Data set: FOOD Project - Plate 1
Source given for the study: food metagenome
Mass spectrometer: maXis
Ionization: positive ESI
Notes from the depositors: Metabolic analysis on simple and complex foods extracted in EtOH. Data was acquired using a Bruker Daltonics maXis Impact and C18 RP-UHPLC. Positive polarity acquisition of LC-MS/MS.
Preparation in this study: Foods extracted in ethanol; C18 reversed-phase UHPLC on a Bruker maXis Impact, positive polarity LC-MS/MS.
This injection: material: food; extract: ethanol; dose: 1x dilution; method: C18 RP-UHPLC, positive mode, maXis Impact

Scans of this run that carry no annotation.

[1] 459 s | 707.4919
707.492 : 1.000, 705.491 : 0.078, 704.474 : 0.017, 184.075 : 0.019

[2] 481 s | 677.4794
677.482 : 1.000, 184.073 : 0.053

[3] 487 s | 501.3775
501.378 : 1.000

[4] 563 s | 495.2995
495.299 : 1.000, 184.885 : 0.030, 184.073 : 0.171, 104.108 : 0.036

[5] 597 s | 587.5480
587.549 : 1.000, 365.106 : 0.036

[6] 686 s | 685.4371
685.437 : 1.000, 497.271 : 0.010

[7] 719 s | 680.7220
680.717 : 1.000, 641.444 : 0.081, 612.414 : 0.047, 525.346 : 0.055, 409.268 : 0.057, 226.947 : 0.054

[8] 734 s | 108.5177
106.014 : 0.267, 102.957 : 0.231, 101.949 : 0.250, 100.944 : 0.254, 99.949 : 1.000, 97.010 : 0.372, 96.009 : 0.408, 90.947 : 0.755, 87.004 : 0.418, 72.938 : 0.442, 57.937 : 0.222

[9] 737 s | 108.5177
106.016 : 0.128, 102.955 : 0.072, 101.950 : 0.141, 100.946 : 0.132, 99.948 : 1.000, 97.953 : 0.132, 97.010 : 0.252, 96.009 : 0.443, 90.948 : 0.792, 87.005 : 0.310, 72.937 : 0.621, 57.937 : 0.137

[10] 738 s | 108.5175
106.015 : 0.213, 102.956 : 0.068, 100.943 : 0.145, 99.948 : 1.000, 97.954 : 0.074, 97.010 : 0.100, 96.010 : 0.231, 90.948 : 0.717, 88.953 : 0.052, 87.003 : 0.310, 72.937 : 0.553, 57.936 : 0.107

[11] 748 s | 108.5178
100.945 : 0.112, 99.948 : 1.000, 97.955 : 0.061, 97.935 : 0.054, 96.010 : 0.455, 90.948 : 0.855, 88.004 : 0.045, 87.005 : 0.446, 72.937 : 0.622, 70.944 : 0.070
